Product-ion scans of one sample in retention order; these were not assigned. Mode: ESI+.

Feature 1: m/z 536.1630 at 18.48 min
[147.0656, 20.78%] [149.0447, 32.89%] [221.0842, 12.94%] [223.0635, 8.25%] [281.0509, 100.00%] [299.0616, 41.33%] [326.9657, 14.71%] [341.0176, 15.73%] [344.9763, 9.88%] [359.0283, 6.75%]
[415.0366, 43.63%]

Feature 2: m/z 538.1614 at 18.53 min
[281.0807, 9.68%] [282.0499, 4.93%] [283.0615, 12.23%] [504.1031, 4.15%] [505.1030, 40.97%] [520.1677, 11.65%] [521.1398, 100.00%]

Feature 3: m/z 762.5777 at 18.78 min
[124.9997, 4.39%] [184.0733, 100.00%] [185.0768, 39.36%] [186.0776, 37.99%] [187.0812, 6.89%]

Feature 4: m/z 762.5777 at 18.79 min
[183.9989, 100.00%] [185.0282, 43.46%] [186.0137, 40.04%] [186.9981, 7.18%]

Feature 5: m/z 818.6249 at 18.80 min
[183.9841, 100.00%] [759.4251, 12.24%] [760.6578, 46.00%] [780.5101, 37.72%] [781.5966, 7.60%] [800.5883, 3.24%]

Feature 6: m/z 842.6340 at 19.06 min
[146.9815, 43.31%] [184.0729, 36.99%] [637.5179, 20.06%] [659.4996, 100.00%] [783.4911, 10.90%]

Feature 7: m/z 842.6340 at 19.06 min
[659.5317, 14.76%] [783.4874, 100.00%] [784.5836, 12.77%]

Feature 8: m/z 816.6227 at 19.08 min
[184.0320, 100.00%] [506.3422, 3.36%] [550.3118, 14.98%] [674.7118, 5.51%] [675.5765, 16.75%] [756.4987, 5.84%] [757.5113, 10.72%] [758.5748, 9.50%] [773.5707, 6.72%]

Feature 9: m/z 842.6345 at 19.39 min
[782.5179, 11.34%] [783.5437, 23.84%] [784.5958, 100.00%]

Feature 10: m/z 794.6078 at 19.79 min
[184.0954, 72.71%] [611.4952, 18.87%] [735.4731, 100.00%] [736.4308, 6.65%]

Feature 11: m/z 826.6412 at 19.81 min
[184.1052, 22.64%] [464.3856, 16.05%] [643.5453, 5.00%] [741.5665, 10.63%] [764.5851, 6.70%] [766.5576, 16.64%] [767.4924, 100.00%] [768.5944, 45.05%] [790.4421, 5.26%] [791.6219, 7.93%]
[794.4766, 14.93%] [796.7090, 6.96%] [808.5284, 13.35%] [809.7458, 8.47%]

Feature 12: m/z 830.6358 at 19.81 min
[104.1067, 7.75%] [124.9994, 3.80%] [146.9818, 34.30%] [184.0731, 90.67%] [185.0764, 7.97%] [423.2244, 5.33%] [445.2678, 16.21%] [502.3271, 4.62%] [504.3430, 6.16%] [625.5172, 8.38%]
[646.5503, 13.83%] [647.4336, 46.83%] [647.5629, 100.00%] [771.5568, 26.46%]

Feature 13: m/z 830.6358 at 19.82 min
[184.1089, 3.08%] [504.3273, 12.60%] [647.5156, 21.29%] [770.6078, 8.09%] [771.5720, 100.00%] [772.5688, 6.54%] [790.6586, 3.49%] [794.6504, 3.19%]

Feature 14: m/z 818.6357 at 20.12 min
[184.0455, 29.25%] [758.5881, 6.52%] [759.5405, 15.47%] [760.5760, 100.00%]

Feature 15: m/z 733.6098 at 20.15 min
[184.0340, 100.00%] [184.9931, 18.24%] [714.5693, 15.71%]

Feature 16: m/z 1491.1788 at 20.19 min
[731.6598, 54.98%] [732.6238, 5.65%] [745.7147, 3.07%] [760.6414, 83.98%] [761.6035, 8.20%] [774.6406, 9.22%] [943.7070, 100.00%] [944.6558, 11.60%]

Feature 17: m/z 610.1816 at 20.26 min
[147.0658, 7.17%] [149.0450, 12.13%] [221.0846, 35.67%] [239.0952, 6.27%] [266.9993, 16.87%] [281.0514, 24.51%] [285.0098, 16.58%] [299.0621, 9.88%] [326.9662, 3.82%] [355.0703, 100.00%]
[400.9851, 17.10%] [415.0372, 10.81%] [418.9956, 3.12%]

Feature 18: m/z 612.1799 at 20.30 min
[149.0446, 20.28%] [221.0841, 41.70%] [223.0809, 18.52%] [266.9991, 21.04%] [268.9960, 13.88%] [281.0511, 23.32%] [283.0480, 18.77%] [285.0096, 18.90%] [287.0065, 15.50%] [355.0699, 61.08%]
[356.0702, 38.40%] [357.0673, 100.00%] [402.9827, 24.00%] [417.0349, 13.33%]

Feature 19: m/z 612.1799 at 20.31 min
[221.0843, 4.46%] [281.0598, 4.36%] [283.0261, 4.02%] [355.0724, 57.91%] [356.1107, 39.28%] [357.0532, 100.00%] [373.1079, 4.97%] [579.1164, 9.41%] [595.1152, 4.42%]

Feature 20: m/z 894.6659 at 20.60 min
[711.5739, 8.44%] [806.0801, 5.17%] [809.6609, 27.66%] [812.6732, 3.41%] [834.6653, 5.34%] [835.5352, 18.91%] [836.6762, 100.00%]

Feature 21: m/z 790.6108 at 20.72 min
[124.9994, 3.76%] [184.0731, 100.00%] [185.0766, 41.58%] [186.0773, 43.73%] [187.0809, 9.17%]

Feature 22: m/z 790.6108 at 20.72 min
[184.0629, 100.00%] [185.0341, 48.56%] [186.0495, 44.90%] [187.0481, 12.57%]

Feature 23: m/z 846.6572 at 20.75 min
[184.0047, 74.71%] [413.2245, 3.53%] [663.4485, 5.03%] [787.5930, 29.05%] [788.6327, 55.76%] [808.5805, 100.00%] [809.6778, 20.13%] [817.5750, 8.88%] [828.6771, 3.66%]

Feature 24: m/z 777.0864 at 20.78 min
[184.0336, 100.00%] [185.0243, 20.03%] [186.0927, 8.00%] [387.3607, 4.43%] [390.3029, 13.56%] [416.3331, 3.60%] [418.2960, 4.45%] [635.6281, 5.60%] [652.5841, 4.84%] [758.5688, 5.70%]

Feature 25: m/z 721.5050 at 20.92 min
[184.0323, 100.00%] [185.0142, 18.14%] [186.1414, 6.85%] [281.3016, 3.63%] [575.5676, 4.66%] [596.5594, 4.12%] [597.5430, 13.01%] [663.4543, 4.06%]

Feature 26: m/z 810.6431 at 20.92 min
[184.0515, 100.00%] [185.0453, 7.12%] [626.5477, 8.69%] [627.6213, 7.37%] [749.6240, 6.48%] [750.5727, 60.74%] [751.5544, 42.85%] [792.6957, 12.50%]

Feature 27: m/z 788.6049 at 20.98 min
[184.0159, 100.00%] [185.0277, 27.44%] [186.0492, 9.81%] [745.5718, 3.13%]

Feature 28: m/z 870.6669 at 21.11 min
[125.0000, 3.20%] [184.0730, 100.00%] [309.2776, 4.14%]

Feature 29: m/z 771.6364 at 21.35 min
[184.0635, 100.00%] [711.5818, 12.55%] [712.5915, 4.64%] [753.6829, 15.53%]

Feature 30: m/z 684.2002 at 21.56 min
[147.0656, 12.48%] [149.0447, 21.18%] [207.0323, 12.93%] [221.0843, 39.84%] [225.0429, 18.14%] [239.0949, 7.32%] [266.9989, 12.46%] [281.0510, 18.01%] [285.0095, 12.70%] [341.0175, 100.00%]
[355.0699, 47.80%] [359.0283, 42.55%] [400.9846, 15.34%] [429.0882, 23.13%]

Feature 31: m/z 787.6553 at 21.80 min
[184.0610, 100.00%] [185.0482, 25.88%] [186.0754, 7.65%] [769.6943, 24.40%]

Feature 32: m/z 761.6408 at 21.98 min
[184.0900, 100.00%] [185.0043, 17.11%] [742.6780, 16.05%] [743.7414, 4.31%]

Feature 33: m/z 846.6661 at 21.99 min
[184.1299, 10.98%] [661.7561, 3.71%] [663.6452, 7.62%] [705.6721, 9.95%] [786.6902, 7.50%] [787.6133, 90.19%] [788.6284, 100.00%] [789.4040, 5.30%] [816.1706, 15.81%] [816.8226, 8.70%]
[828.6990, 4.73%] [833.7281, 3.75%] [837.1987, 6.32%] [846.6694, 15.06%]

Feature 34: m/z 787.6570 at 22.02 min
[184.0913, 100.00%] [185.0462, 23.45%] [186.0179, 8.94%] [769.6992, 25.51%]

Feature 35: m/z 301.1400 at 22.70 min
[171.1380, 33.94%] [185.0333, 14.34%] [189.1743, 28.33%] [230.2364, 18.01%] [240.1454, 53.29%] [241.1946, 27.51%] [245.1208, 96.52%] [259.1159, 20.77%] [259.8530, 20.71%] [273.2549, 16.24%]
[282.2524, 100.00%]

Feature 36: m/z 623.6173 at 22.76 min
[563.4709, 3.22%] [565.5114, 100.00%] [605.5958, 5.24%]

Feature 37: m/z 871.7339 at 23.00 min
[104.1064, 8.21%] [131.0004, 6.53%] [169.1028, 8.40%] [184.0739, 48.00%] [353.1804, 9.83%] [399.3418, 8.61%] [428.9184, 9.23%] [520.3442, 9.60%] [538.3483, 10.04%] [633.3681, 16.99%]
[688.5334, 100.00%] [752.5709, 11.71%] [854.6130, 8.50%]

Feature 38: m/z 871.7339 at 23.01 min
[633.2480, 9.34%] [687.9064, 13.12%] [688.5546, 100.00%] [752.7006, 4.97%] [811.6404, 12.20%] [812.5993, 82.93%] [813.6219, 6.88%] [825.7061, 4.22%] [835.6951, 11.62%] [836.9377, 5.43%]
[837.8586, 4.13%] [852.9433, 11.20%] [853.7617, 18.89%] [854.7340, 4.64%]

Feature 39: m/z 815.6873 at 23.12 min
[184.0376, 100.00%] [185.0254, 21.88%] [186.0286, 4.96%] [604.6265, 3.22%] [796.7585, 10.21%] [797.6769, 26.05%] [806.7478, 4.92%]

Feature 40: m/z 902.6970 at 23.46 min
[184.0253, 100.00%] [592.5211, 8.64%] [719.6729, 4.76%] [841.7632, 4.19%] [842.6908, 41.94%] [843.7029, 17.86%] [845.5367, 5.59%] [883.7578, 5.04%] [884.7007, 5.48%] [902.7017, 36.18%]

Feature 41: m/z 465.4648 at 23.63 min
[373.3742, 4.37%] [375.3977, 3.33%] [391.3913, 15.65%] [393.3766, 3.35%] [411.3825, 100.00%]

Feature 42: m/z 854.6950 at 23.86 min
[184.0487, 100.00%] [185.0613, 3.47%] [794.6808, 15.08%] [795.6616, 17.61%]

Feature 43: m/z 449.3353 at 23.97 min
[149.0237, 4.16%] [150.0269, 4.74%] [350.3775, 100.00%] [351.3808, 35.94%] [410.3317, 20.57%] [410.8333, 10.61%] [411.3342, 3.30%] [419.3391, 6.47%]

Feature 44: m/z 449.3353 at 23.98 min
[85.0062, 13.19%] [141.1103, 34.43%] [142.1290, 18.30%] [290.1320, 23.99%] [291.1711, 27.08%] [308.2116, 11.94%] [309.0955, 11.17%] [350.3748, 38.81%] [351.4294, 16.73%] [419.4947, 100.00%]
[420.3943, 15.89%] [428.1900, 10.47%] [429.0779, 10.39%] [431.2783, 13.60%]

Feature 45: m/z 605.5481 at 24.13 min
[135.0898, 4.17%] [149.1117, 3.72%] [247.2054, 12.32%] [249.2062, 3.96%] [264.2480, 26.98%] [265.2340, 53.12%] [267.2224, 16.80%] [321.2557, 9.36%] [341.2974, 20.61%] [531.4222, 5.72%]
[574.6023, 4.81%] [586.5511, 30.54%] [587.5512, 19.04%] [605.5430, 100.00%]

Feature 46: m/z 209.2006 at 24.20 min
[100.1130, 7.51%] [139.1063, 28.44%] [149.0194, 100.00%] [153.1680, 3.20%] [166.9782, 45.75%] [182.2101, 33.72%] [191.0211, 83.01%]

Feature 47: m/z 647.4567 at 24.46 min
[347.1775, 2.26%] [348.1805, 0.55%] [385.2298, 1.11%] [403.2403, 1.00%] [441.2924, 10.66%] [442.2953, 3.91%] [591.3965, 2.26%] [592.4009, 1.09%] [647.4585, 100.00%]

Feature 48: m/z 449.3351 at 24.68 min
[149.0230, 40.58%] [150.0266, 48.74%] [216.8275, 11.02%] [252.1199, 11.32%] [289.0475, 19.92%] [338.4188, 12.12%] [348.9330, 11.91%] [350.3769, 100.00%] [350.6814, 11.82%] [351.3817, 40.55%]
[403.3196, 12.61%] [442.4748, 12.65%]

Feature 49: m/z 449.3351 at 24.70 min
[99.1277, 35.19%] [100.1079, 24.13%] [141.0908, 76.41%] [142.1032, 77.57%] [143.1874, 13.58%] [289.2074, 45.31%] [290.1918, 99.74%] [291.0887, 100.00%] [308.0752, 29.24%] [309.2669, 46.50%]
[350.3928, 25.51%] [389.0779, 17.32%] [393.1340, 18.27%] [431.4233, 47.91%]

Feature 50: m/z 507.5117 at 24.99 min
[251.7977, 5.54%] [257.7247, 4.08%] [261.8073, 3.88%] [285.8548, 3.40%] [454.3452, 100.00%]

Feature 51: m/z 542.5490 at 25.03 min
[166.7986, 22.52%] [195.9431, 23.65%] [240.2637, 21.65%] [256.2636, 58.31%] [257.2672, 87.18%] [264.7103, 21.10%] [284.2974, 25.64%] [292.7401, 29.39%] [311.2945, 50.77%] [312.2977, 35.98%]
[324.1920, 21.91%] [376.0206, 22.86%] [390.3326, 20.28%] [500.3192, 100.00%]

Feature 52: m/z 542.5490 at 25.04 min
[257.2679, 9.24%] [284.2784, 9.30%] [285.2805, 7.16%] [311.2874, 11.60%] [312.3100, 9.92%] [457.1950, 9.75%] [483.2043, 7.33%] [484.3707, 9.86%] [495.3303, 14.62%] [500.3972, 8.66%]
[506.8659, 18.47%] [507.4982, 37.78%] [524.3143, 43.94%] [525.3325, 100.00%]

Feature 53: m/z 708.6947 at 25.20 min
[411.3986, 8.44%] [536.7457, 4.84%] [581.4501, 11.71%] [582.3705, 7.68%] [632.7435, 72.90%] [648.4931, 10.49%] [650.6264, 100.00%] [663.4248, 29.54%] [672.8879, 11.76%] [673.6020, 15.61%]
[690.0330, 10.03%] [690.6793, 37.30%] [691.5484, 32.98%] [699.9392, 5.28%]

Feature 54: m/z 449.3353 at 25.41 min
[85.0772, 30.44%] [97.0918, 15.12%] [141.1873, 66.85%] [142.1426, 51.46%] [289.1708, 36.04%] [290.1730, 67.82%] [291.1946, 74.85%] [307.3460, 15.21%] [308.1568, 20.43%] [309.2484, 33.94%]
[389.1516, 16.63%] [430.4479, 41.82%] [431.4421, 100.00%] [432.3009, 13.81%]

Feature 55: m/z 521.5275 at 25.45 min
[429.4407, 4.58%] [431.5154, 3.34%] [447.4437, 21.22%] [467.4735, 100.00%]

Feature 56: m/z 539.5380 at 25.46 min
[93.0480, 25.53%] [105.1295, 27.12%] [122.8796, 28.36%] [129.0146, 30.28%] [141.9401, 26.36%] [282.2754, 48.48%] [283.2814, 100.00%] [283.3062, 25.78%] [284.2825, 37.67%] [298.1296, 23.86%]
[332.6590, 25.32%] [343.0448, 28.11%] [445.6566, 25.27%] [474.4341, 28.55%]

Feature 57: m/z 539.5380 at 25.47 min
[467.4618, 18.90%] [521.5026, 100.00%]

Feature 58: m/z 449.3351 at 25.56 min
[102.0705, 24.28%] [102.9632, 23.14%] [149.0231, 100.00%] [150.0255, 65.55%] [157.8598, 22.57%] [242.7394, 22.36%] [289.0453, 40.27%] [306.8091, 24.02%] [307.0552, 25.56%] [326.8595, 22.77%]

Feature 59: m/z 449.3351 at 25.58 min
[86.0918, 10.86%] [100.1262, 21.09%] [141.1448, 81.30%] [143.1854, 13.02%] [289.0972, 34.59%] [290.1375, 100.00%] [291.2184, 75.00%] [308.2116, 22.74%] [309.1606, 36.06%] [388.9749, 16.39%]
[391.1652, 10.73%] [393.1149, 17.43%] [413.1147, 11.96%] [431.4366, 43.14%]

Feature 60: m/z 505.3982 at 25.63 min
[252.9921, 56.92%] [269.1165, 14.78%] [281.1300, 13.48%] [389.3864, 16.21%] [415.2397, 12.89%] [432.7586, 12.56%] [445.3928, 40.96%] [447.1053, 33.79%] [469.3126, 18.05%] [486.4821, 25.02%]
[487.5112, 100.00%] [488.5251, 30.14%] [496.7852, 87.82%] [497.5207, 68.73%]

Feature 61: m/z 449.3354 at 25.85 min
[85.1138, 40.60%] [99.0851, 24.41%] [141.1250, 71.24%] [142.0907, 50.49%] [143.0948, 16.78%] [149.0430, 9.11%] [289.1032, 32.79%] [290.1029, 73.54%] [291.1141, 100.00%] [308.2713, 23.22%]
[309.2311, 23.91%] [389.1219, 8.78%] [393.1785, 17.15%] [431.1581, 49.54%]

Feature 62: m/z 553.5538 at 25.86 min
[95.0853, 59.64%] [99.8519, 28.58%] [109.1011, 42.32%] [238.2016, 31.81%] [241.1303, 32.00%] [305.7549, 32.51%] [313.1788, 100.00%] [325.8519, 33.08%] [331.3679, 30.05%] [365.7008, 29.69%]
[397.1797, 31.76%] [415.2486, 33.49%] [461.9605, 33.96%] [519.3670, 32.70%]

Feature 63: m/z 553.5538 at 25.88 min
[481.4686, 19.24%] [535.5233, 100.00%]

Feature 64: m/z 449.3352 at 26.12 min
[99.0483, 23.19%] [100.1229, 15.33%] [141.0857, 83.59%] [142.1043, 64.01%] [143.1482, 18.08%] [149.0829, 12.83%] [289.1246, 37.45%] [290.1068, 100.00%] [291.1050, 95.90%] [308.2893, 15.44%]
[309.3243, 33.89%] [393.1389, 21.90%] [431.4817, 43.87%] [432.3793, 14.93%]

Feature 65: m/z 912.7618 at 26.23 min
[911.2772, 0.57%] [911.6625, 100.00%] [912.0130, 0.76%] [912.1057, 0.82%] [912.1861, 0.75%] [912.2736, 0.79%] [912.3492, 0.66%] [912.4407, 0.51%] [912.6615, 54.83%]

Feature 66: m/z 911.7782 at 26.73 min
[910.6602, 100.00%] [910.9471, 0.97%] [911.0180, 0.83%] [911.1042, 0.75%] [911.1902, 0.83%] [911.2747, 0.83%] [911.3520, 0.68%] [911.4425, 0.62%] [911.6612, 73.83%] [911.9340, 0.65%]
[912.1893, 0.53%]

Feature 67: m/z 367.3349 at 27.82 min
[159.1199, 89.94%] [161.1338, 34.52%] [173.1516, 54.35%] [187.1471, 30.62%] [199.1089, 35.62%] [201.1466, 33.64%] [213.1389, 43.46%] [227.1861, 49.51%] [241.1774, 100.00%] [255.2113, 99.37%]
[283.2158, 30.93%] [285.2228, 33.08%] [297.2180, 35.84%] [311.2436, 46.36%]

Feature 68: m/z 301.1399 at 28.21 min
[109.1314, 18.03%] [121.0621, 24.56%] [135.0941, 20.53%] [149.1351, 31.72%] [161.1939, 34.24%] [163.1892, 16.87%] [175.1482, 19.93%] [189.2208, 100.00%] [205.2570, 33.32%] [219.1258, 14.82%]
[231.2293, 32.97%] [241.1113, 16.86%] [245.2493, 69.43%] [259.0235, 24.31%]

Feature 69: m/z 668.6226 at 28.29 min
[369.3887, 42.07%] [370.3858, 100.00%] [371.3685, 71.97%] [651.7516, 12.13%] [659.5835, 3.38%] [668.6254, 15.75%]

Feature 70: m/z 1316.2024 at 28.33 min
[839.0305, 6.83%] [1184.9641, 11.66%] [1214.5576, 11.29%] [1226.0256, 9.30%] [1228.3040, 8.93%] [1257.2633, 12.05%] [1258.2793, 6.04%] [1264.8287, 6.98%] [1268.8058, 11.41%] [1280.9039, 7.94%]
[1285.7836, 8.10%] [1296.8585, 34.73%] [1297.9304, 100.00%] [1298.9879, 48.48%]

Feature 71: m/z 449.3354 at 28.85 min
[85.0678, 43.09%] [141.1514, 76.03%] [142.1078, 68.36%] [143.1720, 18.88%] [289.2693, 28.81%] [290.2343, 65.92%] [291.1202, 84.13%] [308.3235, 24.94%] [309.1015, 32.30%] [389.2496, 15.80%]
[393.0585, 14.67%] [431.2356, 47.34%] [431.9239, 23.25%] [449.3326, 100.00%]

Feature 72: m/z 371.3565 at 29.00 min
[189.2432, 31.17%] [190.2458, 30.21%] [215.2469, 29.10%] [216.2585, 40.56%] [230.2711, 33.08%] [234.2978, 38.83%] [243.3004, 48.19%] [244.2736, 100.00%] [258.2839, 61.66%] [259.3071, 31.48%]
[260.2976, 66.10%] [274.3130, 54.75%] [288.3323, 59.86%] [314.3607, 28.64%]

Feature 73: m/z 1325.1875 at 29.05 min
[673.7604, 16.62%] [674.5648, 56.05%] [715.8652, 19.96%] [955.7825, 45.89%] [1133.1755, 27.80%] [1211.1621, 40.64%] [1277.3248, 35.45%] [1280.3893, 24.72%] [1281.4510, 52.00%] [1294.3059, 35.94%]
[1295.0785, 100.00%] [1305.9259, 59.88%] [1307.5492, 34.45%] [1313.0295, 29.23%]

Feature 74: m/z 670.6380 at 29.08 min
[283.2680, 12.28%] [302.2570, 9.64%] [303.2307, 100.00%] [311.2192, 15.50%] [370.4361, 24.35%] [371.3527, 62.88%] [555.4688, 20.50%] [584.9716, 8.73%] [613.3988, 10.46%] [624.5646, 11.86%]
[634.3038, 11.19%] [635.3425, 31.36%] [652.5477, 36.78%] [653.4791, 53.58%]

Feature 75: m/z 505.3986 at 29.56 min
[253.0643, 12.36%] [329.3160, 10.00%] [388.9537, 9.74%] [398.8582, 10.36%] [420.1375, 19.03%] [445.2319, 18.53%] [446.2648, 13.33%] [447.1061, 36.04%] [447.8328, 10.17%] [487.3551, 100.00%]
[488.4871, 24.55%] [496.8596, 83.89%] [497.4857, 27.88%] [505.3935, 87.70%]

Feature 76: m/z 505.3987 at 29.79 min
[227.0883, 12.66%] [253.1213, 20.97%] [301.3119, 12.66%] [420.0385, 12.42%] [421.1129, 16.10%] [429.3694, 12.37%] [445.1828, 45.22%] [445.8951, 16.03%] [447.2138, 40.69%] [469.6889, 14.12%]
[487.5096, 98.27%] [488.2565, 23.34%] [496.8809, 100.00%] [497.4852, 47.47%]

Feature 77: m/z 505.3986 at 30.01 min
[253.0593, 23.20%] [331.3585, 10.62%] [335.0462, 13.60%] [389.4101, 12.78%] [419.9662, 13.09%] [420.8843, 11.05%] [444.3023, 10.96%] [445.2283, 32.30%] [447.2419, 43.48%] [460.0563, 11.91%]
[463.0454, 15.48%] [487.5182, 51.05%] [488.4275, 32.42%] [497.0319, 100.00%]

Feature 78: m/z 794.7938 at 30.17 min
[297.2568, 21.07%] [325.2701, 42.46%] [353.3159, 68.41%] [367.3331, 14.28%] [381.3032, 29.10%] [409.4635, 22.17%] [423.3809, 21.02%] [451.4225, 46.31%] [465.4528, 20.92%] [479.4786, 98.73%]
[493.5104, 27.66%] [507.5040, 100.00%] [521.5266, 22.92%] [535.5444, 38.48%]

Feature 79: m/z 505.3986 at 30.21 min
[253.0025, 20.33%] [329.2579, 22.82%] [392.9596, 15.26%] [420.0847, 32.19%] [421.1642, 28.73%] [445.2561, 35.35%] [447.1570, 59.73%] [448.1936, 15.31%] [460.9906, 19.87%] [463.3734, 20.31%]
[487.4635, 63.40%] [488.5215, 34.65%] [496.6944, 100.00%] [497.4834, 37.23%]

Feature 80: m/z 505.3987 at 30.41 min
[253.0397, 16.06%] [329.3185, 21.51%] [343.2266, 10.81%] [423.0884, 16.82%] [444.4566, 14.44%] [445.2574, 42.10%] [446.1833, 11.60%] [447.1849, 55.90%] [448.1936, 12.13%] [463.1015, 11.81%]
[486.4543, 12.97%] [487.4336, 100.00%] [488.2333, 21.02%] [496.8697, 87.56%]

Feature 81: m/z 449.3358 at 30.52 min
[85.1159, 22.30%] [86.1141, 15.82%] [99.0945, 26.36%] [141.0779, 79.54%] [142.1164, 64.16%] [143.1734, 16.18%] [289.2436, 29.38%] [290.1769, 82.12%] [291.2037, 100.00%] [308.1382, 35.37%]
[309.1947, 35.59%] [389.2870, 21.67%] [393.2119, 13.21%] [431.3463, 39.41%]

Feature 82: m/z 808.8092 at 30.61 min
[311.2491, 17.70%] [339.3300, 56.10%] [353.3239, 19.85%] [367.3580, 56.49%] [381.4471, 13.51%] [395.4058, 44.63%] [423.4128, 73.49%] [451.4479, 70.65%] [465.4910, 18.02%] [479.4922, 94.34%]
[493.5308, 25.46%] [507.5278, 100.00%] [521.5813, 14.54%] [535.5569, 41.55%]

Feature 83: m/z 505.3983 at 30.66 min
[305.0717, 10.46%] [329.3957, 17.46%] [411.1880, 10.14%] [419.8180, 11.14%] [420.8496, 14.69%] [436.9327, 10.58%] [445.3415, 25.88%] [446.3088, 10.06%] [447.1476, 22.92%] [448.0998, 14.11%]
[463.2914, 14.59%] [487.4816, 50.59%] [488.4706, 26.15%] [497.0996, 100.00%]

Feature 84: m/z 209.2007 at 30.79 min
[100.0814, 5.62%] [139.1064, 25.22%] [148.9954, 100.00%] [153.1550, 3.55%] [166.9564, 51.61%] [182.2000, 29.05%] [191.0131, 71.58%]

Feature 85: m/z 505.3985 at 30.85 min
[329.3416, 15.66%] [389.0063, 15.61%] [393.4449, 12.17%] [420.8990, 17.55%] [429.3790, 12.74%] [445.0824, 54.34%] [447.2037, 53.09%] [463.3491, 13.23%] [468.9547, 15.06%] [486.4606, 24.42%]
[487.5139, 60.19%] [488.3443, 17.46%] [496.8562, 100.00%] [497.5492, 42.87%]

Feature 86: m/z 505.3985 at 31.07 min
[252.9978, 43.91%] [329.3184, 44.51%] [362.9729, 22.47%] [389.1392, 19.53%] [419.3087, 20.76%] [419.9639, 22.24%] [421.0464, 28.03%] [445.1926, 77.55%] [447.1315, 88.05%] [469.3395, 26.10%]
[487.5011, 54.88%] [488.3172, 36.88%] [496.7366, 100.00%] [497.4366, 46.44%]

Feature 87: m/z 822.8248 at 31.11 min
[325.3969, 27.78%] [339.3199, 16.53%] [353.3062, 50.39%] [367.3674, 15.01%] [381.2881, 21.63%] [437.4849, 11.68%] [451.4508, 26.15%] [465.4443, 11.35%] [479.4660, 40.53%] [493.5625, 23.21%]
[507.5443, 100.00%] [521.6202, 18.38%] [535.5283, 46.26%] [549.6998, 19.60%]

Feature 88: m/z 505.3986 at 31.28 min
[253.0357, 9.67%] [387.6602, 8.95%] [420.0119, 19.54%] [421.1161, 11.69%] [423.2809, 17.09%] [445.1806, 26.71%] [446.0385, 13.94%] [447.1893, 34.30%] [448.1444, 9.41%] [487.4807, 44.21%]
[488.2782, 25.02%] [496.7365, 100.00%] [497.4570, 17.90%] [505.3985, 67.48%]

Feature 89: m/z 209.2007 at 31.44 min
[139.1350, 25.85%] [149.0283, 100.00%] [167.0737, 54.88%] [182.2352, 31.30%] [191.0678, 87.01%]

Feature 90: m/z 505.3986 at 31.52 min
[253.0457, 15.62%] [389.1169, 21.69%] [393.0537, 10.86%] [417.1718, 10.80%] [420.9739, 14.60%] [445.1352, 37.84%] [446.1857, 15.00%] [447.1425, 52.56%] [448.0847, 11.61%] [462.8208, 12.53%]
[487.2839, 70.29%] [488.2520, 32.68%] [496.7591, 100.00%] [497.5475, 38.76%]

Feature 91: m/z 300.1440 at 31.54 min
[80.9522, 20.36%] [121.0008, 28.38%] [139.1023, 64.80%] [171.0500, 21.76%] [178.1973, 29.64%] [180.2274, 11.70%] [232.0262, 28.45%] [240.1118, 100.00%] [241.0044, 38.42%] [244.2797, 52.05%]
[245.1569, 27.01%] [265.2790, 54.48%] [282.3229, 54.53%]

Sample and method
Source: Homo sapiens
Preparation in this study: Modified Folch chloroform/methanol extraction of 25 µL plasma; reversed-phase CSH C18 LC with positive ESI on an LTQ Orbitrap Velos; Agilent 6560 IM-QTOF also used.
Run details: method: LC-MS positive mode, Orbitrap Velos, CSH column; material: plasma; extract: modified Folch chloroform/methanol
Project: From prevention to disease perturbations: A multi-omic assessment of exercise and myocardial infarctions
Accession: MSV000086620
